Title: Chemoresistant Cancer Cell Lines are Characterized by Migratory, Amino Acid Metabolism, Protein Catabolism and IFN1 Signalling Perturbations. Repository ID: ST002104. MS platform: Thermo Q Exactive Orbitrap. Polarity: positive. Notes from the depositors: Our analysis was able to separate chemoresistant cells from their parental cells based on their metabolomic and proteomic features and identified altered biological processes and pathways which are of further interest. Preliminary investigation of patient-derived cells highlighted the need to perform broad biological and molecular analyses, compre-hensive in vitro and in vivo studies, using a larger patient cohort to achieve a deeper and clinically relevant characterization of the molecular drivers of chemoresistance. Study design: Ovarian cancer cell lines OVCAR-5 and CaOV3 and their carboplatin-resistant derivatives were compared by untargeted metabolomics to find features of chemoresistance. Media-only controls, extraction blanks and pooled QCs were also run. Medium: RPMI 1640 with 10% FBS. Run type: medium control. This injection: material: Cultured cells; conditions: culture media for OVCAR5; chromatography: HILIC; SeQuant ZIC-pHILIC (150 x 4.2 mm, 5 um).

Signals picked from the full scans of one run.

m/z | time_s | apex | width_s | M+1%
559.1557 | 578 | 1.2e6 | 8 | -
165.0094 | 578 | 8.7e5 | 6 | -
188.0681 | 579 | 3.0e6 | 16 | -
166.1421 | 579 | 2.4e6 | 7 | -
557.1574 | 579 | 2.3e6 | 7 | -
202.1076 | 579 | 1.6e6 | 13 | -
121.0887 | 579 | 9.8e5 | 10 | -
383.2173 | 579 | 9.1e5 | 57 | -
269.1247 | 579 | 8.2e5 | 20 | -
392.0788 | 580 | 2.1e6 | 10 | -
175.1102 | 580 | 1.9e6 | 13 | -
172.1165 | 580 | 8.8e5 | 20 | -
394.0777 | 580 | 8.7e5 | 12 | -
414.0606 | 580 | 7.6e5 | 17 | -
207.1129 | 581 | 2.8e6 | 14 | -
190.0859 | 581 | 1.6e6 | 16 | -
544.1041 | 581 | 1.0e6 | 7 | -
279.1587 | 581 | 6.1e5 | 14 | -
332.1698 | 582 | 3.2e6 | 15 | -
167.0838 | 582 | 2.9e6 | 15 | -
107.0492 | 582 | 2.1e6 | 14 | -
296.1322 | 582 | 1.7e6 | 16 | -
91.0542 | 582 | 1.5e6 | 7 | -
144.0807 | 582 | 1.2e6 | 10 | -
413.2882 | 582 | 8.7e5 | 5 | -
215.0941 | 582 | 6.9e5 | 24 | -
166.0290 | 583 | 2.8e6 | 13 | -
156.0770 | 583 | 8.5e5 | 31 | -
618.4221 | 583 | 8.5e5 | 10 | -
121.0778 | 583 | 8.4e5 | 18 | -
158.0924 | 583 | 5.6e5 | 7 | -
385.1015 | 583 | 5.0e5 | 7 | -
166.1393 | 584 | 1.5e6 | 6 | -
324.8657 | 584 | 7.7e5 | 18 | -
104.0578 | 585 | 9.8e5 | 13 | -
322.8276 | 585 | 9.5e5 | 25 | -
104.0619 | 585 | 8.2e5 | 15 | -
146.9648 | 585 | 6.2e5 | 9 | -
120.1143 | 585 | 4.8e5 | 6 | -
702.4935 | 585 | 6.1e5 | 6 | -
145.0033 | 586 | 2.3e6 | 14 | -
144.1022 | 586 | 1.9e6 | 11 | -
372.7513 | 586 | 6.7e5 | 7 | -
189.0733 | 587 | 1.5e6 | 12 | -
91.0542 | 587 | 1.1e6 | 6 | -
414.7802 | 587 | 7.4e5 | 18 | -
90.0915 | 587 | 7.0e5 | 25 | -
130.0378 | 588 | 2.5e6 | 27 | -
95.0605 | 588 | 8.5e5 | 21 | -
300.2044 | 588 | 7.6e5 | 5 | -
269.0746 | 588 | 7.3e5 | 7 | -
128.0709 | 588 | 7.1e5 | 8 | -
166.0586 | 589 | 2.0e6 | 5 | -
147.0013 | 589 | 1.1e6 | 14 | -
340.7388 | 589 | 6.7e5 | 6 | -
241.1546 | 589 | 6.5e5 | 9 | -
331.7559 | 589 | 5.0e5 | 6 | -
302.1245 | 590 | 3.4e6 | 11 | -
130.0671 | 590 | 1.8e6 | 10 | -
144.9600 | 590 | 1.6e6 | 5 | -
130.0310 | 590 | 1.5e6 | 7 | -
480.1623 | 590 | 8.2e5 | 12 | -
147.0275 | 590 | 6.2e5 | 9 | -
229.1813 | 591 | 7.0e5 | 14 | -
227.1875 | 591 | 7.0e5 | 6 | -
218.0922 | 592 | 5.5e5 | 6 | -
213.1235 | 592 | 5.4e5 | 5 | -
158.0813 | 593 | 2.5e6 | 16 | -
131.1624 | 593 | 1.2e6 | 47 | -
130.0632 | 594 | 1.8e6 | 25 | -
239.9941 | 594 | 1.7e6 | 11 | -
241.9924 | 594 | 9.0e5 | 11 | -
104.0707 | 595 | 2.8e6 | 46 | -
295.0661 | 595 | 2.5e6 | 10 | -
328.9266 | 595 | 9.4e5 | 7 | -
172.0796 | 595 | 9.4e5 | 24 | -
191.0665 | 595 | 8.5e5 | 13 | -
539.1598 | 595 | 7.9e5 | 13 | -
138.0432 | 595 | 5.2e5 | 12 | -
797.2432 | 595 | 1.8e6 | 15 | 47
175.0017 | 595 | 1.3e6 | 14 | -
176.0920 | 595 | 1.1e6 | 18 | -
395.2146 | 595 | 9.1e5 | 23 | -
245.1496 | 595 | 8.7e5 | 18 | -
330.9249 | 596 | 1.0e6 | 8 | -
322.8671 | 596 | 7.4e5 | 11 | -
121.9581 | 596 | 6.6e5 | 11 | -
419.8573 | 596 | 6.2e5 | 6 | -
222.0958 | 597 | 7.1e5 | 13 | -
130.0584 | 598 | 3.1e6 | 25 | -
130.0338 | 598 | 2.5e6 | 7 | -
144.9631 | 598 | 2.0e6 | 6 | -
280.1391 | 598 | 1.2e6 | 33 | -
410.1170 | 598 | 8.9e5 | 15 | -
90.0915 | 598 | 6.7e5 | 8 | -
130.0680 | 599 | 2.8e6 | 13 | -
145.0034 | 599 | 2.2e6 | 13 | -
159.0651 | 599 | 1.3e6 | 10 | -
147.0019 | 599 | 1.1e6 | 11 | -
130.0907 | 599 | 9.7e5 | 6 | -
146.9609 | 599 | 9.2e5 | 4 | -
171.1490 | 599 | 8.7e5 | 14 | -
160.0311 | 599 | 7.3e5 | 15 | -
148.0967 | 600 | 3.4e6 | 11 | -
85.0522 | 600 | 8.7e5 | 21 | -
193.0584 | 601 | 9.5e5 | 31 | -
149.0233 | 601 | 9.2e5 | 22 | -
212.1161 | 601 | 8.2e5 | 7 | -
130.0109 | 602 | 1.2e6 | 18 | -
128.0709 | 602 | 6.5e5 | 15 | -
100.1121 | 602 | 5.1e5 | 15 | -
203.0815 | 603 | 1.2e6 | 21 | -
324.8256 | 603 | 8.2e5 | 12 | -
172.1163 | 603 | 5.9e5 | 5 | -
144.9667 | 604 | 1.7e6 | 25 | -
331.2538 | 604 | 8.9e5 | 18 | -
600.4043 | 604 | 7.3e5 | 11 | -
130.0303 | 605 | 2.4e6 | 7 | -
144.9597 | 605 | 2.3e6 | 5 | -
239.1055 | 605 | 9.5e5 | 14 | -
413.2886 | 605 | 8.7e5 | 8 | -
212.8971 | 605 | 7.5e5 | 25 | -
146.9332 | 605 | 5.9e5 | 7 | -
205.1182 | 606 | 3.1e6 | 12 | -
144.9360 | 606 | 1.1e6 | 17 | -
168.0768 | 606 | 8.3e5 | 15 | -
146.0814 | 606 | 7.1e5 | 5 | -
132.0625 | 607 | 3.1e6 | 11 | -
186.1239 | 607 | 7.6e5 | 36 | -
144.9977 | 608 | 1.7e6 | 16 | -
235.9255 | 608 | 8.9e5 | 7 | -
340.2812 | 609 | 9.3e5 | 6 | -
131.0476 | 609 | 9.1e5 | 6 | -
105.9569 | 609 | 5.6e5 | 5 | -
132.8729 | 611 | 1.5e6 | 9 | -
445.1644 | 611 | 1.0e6 | 7 | -
95.0605 | 611 | 6.7e5 | 6 | -
132.1229 | 612 | 3.4e6 | 6 | -
477.1337 | 613 | 1.3e6 | 11 | -
810.6039 | 613 | 1.1e6 | 5 | -
391.2836 | 613 | 9.9e5 | 60 | -
514.3117 | 613 | 7.5e5 | 15 | -
187.0716 | 613 | 7.3e5 | 8 | -
475.1348 | 614 | 2.0e6 | 15 | -
138.1157 | 614 | 1.8e6 | 21 | -
476.1355 | 614 | 1.1e6 | 17 | -
504.3273 | 614 | 1.0e6 | 20 | -
261.1586 | 614 | 9.6e5 | 28 | -
478.1321 | 614 | 8.8e5 | 6 | -
303.0561 | 615 | 2.4e6 | 20 | -
584.4371 | 615 | 2.2e6 | 28 | 40
456.2070 | 615 | 2.1e6 | 10 | -
701.4918 | 615 | 1.9e6 | 29 | -
346.0921 | 615 | 1.4e6 | 8 | -
263.1964 | 615 | 9.9e5 | 7 | -
344.1920 | 615 | 8.2e5 | 15 | -
586.2970 | 615 | 8.0e5 | 5 | -
455.2047 | 615 | 3.4e6 | 11 | -
237.0482 | 615 | 2.3e6 | 14 | -
405.8067 | 615 | 1.6e6 | 14 | -
557.1780 | 615 | 1.3e6 | 31 | -
454.1525 | 616 | 2.5e6 | 15 | -
457.2037 | 616 | 2.1e6 | 9 | 35
205.1266 | 616 | 1.6e6 | 15 | -
322.0582 | 616 | 9.1e5 | 8 | -
276.0684 | 616 | 6.5e5 | 6 | -
453.1532 | 617 | 2.7e6 | 12 | -
455.1527 | 617 | 1.5e6 | 16 | -
92.1103 | 618 | 3.1e6 | 17 | -
312.1109 | 618 | 2.1e6 | 27 | -
456.1502 | 618 | 1.7e6 | 14 | -
231.0741 | 618 | 1.3e6 | 19 | -
476.3283 | 618 | 1.1e6 | 26 | -
131.0475 | 619 | 1.0e6 | 7 | -
132.1256 | 620 | 2.0e6 | 16 | -
268.1617 | 620 | 1.0e6 | 24 | -
340.2811 | 622 | 8.5e5 | 8 | -
131.0475 | 623 | 2.2e6 | 14 | -
413.2876 | 623 | 5.1e5 | 5 | -
259.0642 | 624 | 1.1e6 | 5 | -
257.1496 | 624 | 7.7e5 | 13 | -
454.0977 | 625 | 8.1e5 | 15 | -
130.0588 | 626 | 3.4e6 | 14 | -
130.0692 | 626 | 2.7e6 | 9 | -
192.0656 | 626 | 1.5e6 | 14 | -
145.0044 | 626 | 1.3e6 | 7 | -
285.8169 | 626 | 6.0e5 | 7 | -
130.0632 | 627 | 2.8e6 | 17 | -
130.0328 | 627 | 2.7e6 | 7 | -
144.9650 | 627 | 1.7e6 | 8 | -
85.0522 | 627 | 1.2e6 | 14 | -
539.1588 | 627 | 9.8e5 | 8 | -
395.2148 | 627 | 8.7e5 | 23 | -
140.0681 | 627 | 7.1e5 | 16 | -
167.0895 | 627 | 6.9e5 | 5 | -
193.0584 | 628 | 1.3e6 | 13 | -
452.1006 | 629 | 1.4e6 | 13 | -
193.1420 | 629 | 5.3e5 | 9 | -
130.0664 | 630 | 3.3e6 | 12 | -
130.0307 | 630 | 3.2e6 | 12 | -
797.2431 | 630 | 2.7e6 | 11 | 47
145.0013 | 630 | 1.8e6 | 28 | -
410.1170 | 630 | 1.8e6 | 11 | -
144.9604 | 630 | 1.7e6 | 22 | -
813.2153 | 631 | 1.4e6 | 6 | -
259.0642 | 631 | 1.4e6 | 7 | -
321.0062 | 631 | 9.1e5 | 11 | -
276.1955 | 631 | 8.9e5 | 22 | -
324.8257 | 631 | 8.0e5 | 6 | -
147.0763 | 633 | 2.6e6 | 15 | -
139.0977 | 633 | 1.8e6 | 17 | -
194.0846 | 633 | 1.5e6 | 25 | -
116.0708 | 633 | 9.1e5 | 10 | -
331.2541 | 633 | 8.5e5 | 15 | -
227.6767 | 633 | 7.8e5 | 9 | -
104.0707 | 634 | 2.4e6 | 24 | -
106.0864 | 634 | 1.6e6 | 16 | -
413.2869 | 634 | 6.9e5 | 6 | -
131.0475 | 634 | 1.6e6 | 5 | -
301.1503 | 634 | 1.3e6 | 16 | -
349.7666 | 634 | 7.8e5 | 5 | -
195.1221 | 634 | 7.5e5 | 16 | -
504.7092 | 634 | 7.3e5 | 12 | -
276.7275 | 635 | 1.0e6 | 18 | -
123.0551 | 635 | 7.7e5 | 18 | -
370.2003 | 636 | 7.1e5 | 8 | -
239.1057 | 637 | 2.5e6 | 16 | -
160.0967 | 637 | 1.0e6 | 15 | -
212.1163 | 638 | 1.1e6 | 13 | -
383.2172 | 638 | 9.7e5 | 11 | -
144.9976 | 639 | 1.3e6 | 19 | -
478.1323 | 639 | 6.7e5 | 5 | -
132.1393 | 640 | 2.9e6 | 6 | -
214.0998 | 640 | 1.5e6 | 18 | -
476.1354 | 640 | 1.5e6 | 8 | -
475.1349 | 641 | 9.9e5 | 10 | -
210.8988 | 641 | 7.3e5 | 10 | -
358.2698 | 642 | 2.6e6 | 21 | -
118.0729 | 642 | 2.6e6 | 21 | -
280.1390 | 642 | 2.3e6 | 37 | -
115.0755 | 642 | 1.3e6 | 11 | -
235.9255 | 642 | 1.0e6 | 32 | -
285.8167 | 642 | 8.7e5 | 9 | -
340.2813 | 642 | 8.0e5 | 16 | -
258.1082 | 642 | 6.9e5 | 15 | -
504.3266 | 643 | 7.7e5 | 12 | -
118.0694 | 644 | 2.6e6 | 7 | -
145.0275 | 644 | 1.3e6 | 45 | -
535.1984 | 644 | 1.3e6 | 15 | -
131.3393 | 644 | 9.2e5 | 8 | -
121.9582 | 644 | 8.0e5 | 12 | -
475.3256 | 644 | 3.2e6 | 65 | -
174.1237 | 644 | 2.9e6 | 14 | -
235.1651 | 644 | 1.8e6 | 8 | -
586.2996 | 644 | 1.6e6 | 11 | -
297.0870 | 644 | 1.5e6 | 15 | -
276.0688 | 644 | 1.1e6 | 14 | -
257.1485 | 644 | 8.6e5 | 7 | -
223.0327 | 645 | 3.0e6 | 15 | -
457.2040 | 645 | 2.9e6 | 11 | -
176.0657 | 645 | 1.7e6 | 13 | -
132.1257 | 645 | 1.6e6 | 7 | -
309.9671 | 645 | 1.5e6 | 22 | -
119.0834 | 646 | 2.9e6 | 14 | -
237.0483 | 646 | 1.9e6 | 15 | -
458.2030 | 647 | 1.7e6 | 11 | -
144.9667 | 647 | 1.7e6 | 20 | -
132.1312 | 647 | 1.7e6 | 5 | -
118.1183 | 647 | 1.5e6 | 8 | -
557.1798 | 647 | 1.3e6 | 10 | -
346.0920 | 647 | 1.3e6 | 15 | -
514.3119 | 647 | 1.2e6 | 20 | -
132.0656 | 647 | 1.0e6 | 6 | -
103.9588 | 647 | 8.5e5 | 8 | -
588.2976 | 647 | 7.6e5 | 5 | -
118.1032 | 648 | 2.0e6 | 10 | -
154.0838 | 648 | 1.9e6 | 15 | -
132.0781 | 648 | 1.7e6 | 17 | -
311.9653 | 648 | 1.5e6 | 16 | -
132.8731 | 648 | 1.3e6 | 13 | -
285.1786 | 648 | 1.2e6 | 9 | -
131.3370 | 648 | 1.1e6 | 9 | -
456.2055 | 649 | 3.0e6 | 12 | -
190.0823 | 649 | 1.4e6 | 12 | -
105.9569 | 649 | 5.3e5 | 17 | -
405.8065 | 650 | 1.1e6 | 21 | -
413.2882 | 650 | 7.5e5 | 19 | -
213.1232 | 650 | 7.5e5 | 18 | -
92.0584 | 650 | 6.7e5 | 26 | -
302.1210 | 652 | 9.0e5 | 32 | -
144.9627 | 653 | 2.0e6 | 17 | -
122.0691 | 654 | 7.1e5 | 5 | -
128.0709 | 654 | 5.0e5 | 15 | -
102.0663 | 654 | 1.5e6 | 8 | -
145.0050 | 654 | 1.5e6 | 10 | -
146.9603 | 654 | 8.2e5 | 9 | -
147.0028 | 654 | 6.9e5 | 8 | -
322.8276 | 654 | 6.6e5 | 36 | -
153.8597 | 654 | 6.5e5 | 20 | -
180.1156 | 655 | 2.7e6 | 14 | -
147.0277 | 655 | 5.3e5 | 9 | -
157.0972 | 656 | 3.0e6 | 12 | -
144.9978 | 656 | 1.9e6 | 25 | -
327.8466 | 656 | 1.4e6 | 20 | -
144.1023 | 656 | 6.1e5 | 7 | -
144.9939 | 657 | 2.8e6 | 12 | -
227.1873 | 657 | 5.8e5 | 12 | -
445.1647 | 658 | 3.2e6 | 19 | 24
417.7747 | 658 | 2.0e6 | 54 | -
233.9274 | 658 | 7.6e5 | 14 | -
191.1028 | 659 | 2.0e6 | 16 | -
145.0014 | 659 | 1.9e6 | 9 | -
210.8988 | 659 | 1.0e6 | 15 | -
423.1825 | 659 | 9.9e5 | 17 | -
186.1239 | 659 | 9.3e5 | 17 | -
172.1162 | 659 | 7.6e5 | 16 | -
324.8656 | 659 | 7.5e5 | 27 | -
90.0914 | 659 | 6.6e5 | 10 | -
575.1320 | 659 | 6.3e5 | 11 | -
150.0798 | 660 | 1.6e6 | 4 | -
146.9683 | 660 | 1.3e6 | 65 | -
285.8166 | 660 | 1.1e6 | 25 | -
145.0298 | 660 | 1.0e6 | 28 | -
212.8972 | 660 | 9.1e5 | 9 | -
215.0352 | 660 | 6.5e5 | 16 | -
131.0704 | 660 | 6.4e5 | 8 | -
277.2296 | 660 | 5.6e5 | 5 | -
171.1491 | 660 | 4.7e5 | 7 | -
112.0507 | 661 | 1.2e6 | 11 | -
349.7662 | 661 | 7.2e5 | 13 | -
229.1808 | 661 | 5.1e5 | 17 | -
258.1085 | 662 | 1.1e6 | 9 | -
295.1290 | 662 | 9.0e5 | 10 | -
300.2040 | 662 | 7.8e5 | 24 | -
375.2386 | 662 | 7.1e5 | 13 | -
167.0913 | 662 | 6.5e5 | 6 | -
238.9146 | 663 | 1.0e6 | 100 | -
593.0934 | 663 | 8.4e5 | 5 | -
462.3486 | 663 | 7.4e5 | 14 | -
135.0344 | 663 | 5.9e5 | 5 | -
247.1399 | 663 | 4.8e5 | 5 | -
227.6770 | 664 | 1.1e6 | 25 | -
256.0077 | 664 | 1.1e6 | 20 | -
194.0224 | 664 | 9.7e5 | 14 | -
87.0264 | 664 | 6.2e5 | 6 | -
100.1122 | 664 | 5.7e5 | 18 | -
472.3767 | 664 | 5.6e5 | 20 | -
172.0403 | 665 | 2.0e6 | 10 | -
414.7807 | 665 | 1.1e6 | 42 | -
191.0850 | 665 | 7.7e5 | 11 | -
148.0605 | 665 | 7.3e5 | 10 | -
134.0310 | 665 | 7.2e5 | 15 | -
430.8717 | 665 | 5.8e5 | 5 | -
105.9569 | 665 | 4.8e5 | 5 | -
341.9390 | 666 | 3.0e6 | 18 | -
502.7109 | 666 | 1.8e6 | 28 | -
158.0680 | 666 | 1.1e6 | 13 | -
257.0003 | 666 | 9.6e5 | 11 | -
506.7073 | 666 | 7.7e5 | 25 | -
168.0690 | 666 | 7.5e5 | 15 | -
102.0551 | 667 | 2.9e6 | 11 | -
343.9370 | 667 | 2.2e6 | 19 | -
138.0488 | 667 | 2.0e6 | 13 | -
382.0062 | 667 | 8.7e5 | 10 | -
376.2261 | 667 | 7.8e5 | 10 | -
193.0949 | 667 | 6.4e5 | 15 | -
155.0690 | 667 | 6.2e5 | 6 | -
114.0914 | 667 | 5.9e5 | 25 | -
238.9908 | 667 | 5.9e5 | 14 | -
509.0761 | 667 | 5.3e5 | 7 | -
349.2647 | 668 | 1.7e6 | 18 | -
361.0272 | 668 | 8.4e5 | 7 | -
345.9355 | 668 | 8.1e5 | 16 | -
109.0634 | 668 | 6.4e5 | 12 | -
321.0918 | 668 | 6.1e5 | 6 | -
150.0747 | 669 | 2.9e6 | 12 | -
504.7091 | 669 | 1.7e6 | 25 | -
212.8971 | 669 | 9.1e5 | 20 | -
432.8701 | 669 | 9.0e5 | 17 | -
259.0201 | 669 | 7.5e5 | 19 | -
324.8255 | 669 | 7.2e5 | 5 | -
146.9962 | 669 | 6.4e5 | 10 | -
150.0818 | 670 | 2.7e6 | 9 | -
500.7127 | 670 | 1.1e6 | 24 | -
212.0620 | 670 | 1.1e6 | 7 | -
135.0351 | 670 | 9.3e5 | 10 | -
90.0371 | 670 | 7.2e5 | 11 | -
380.0115 | 670 | 6.6e5 | 15 | -
184.0719 | 671 | 6.7e5 | 14 | -
212.1772 | 671 | 6.5e5 | 12 | -
138.0550 | 672 | 3.2e6 | 16 | -
279.1591 | 672 | 4.9e5 | 33 | -
354.1480 | 673 | 8.8e5 | 9 | -
212.0137 | 673 | 6.0e5 | 16 | -
170.1175 | 674 | 9.8e5 | 17 | -
166.9802 | 674 | 6.5e5 | 27 | -
215.0942 | 674 | 1.1e6 | 25 | -
205.0646 | 674 | 9.7e5 | 12 | -
400.2438 | 674 | 9.3e5 | 80 | -
277.2293 | 674 | 6.4e5 | 11 | -
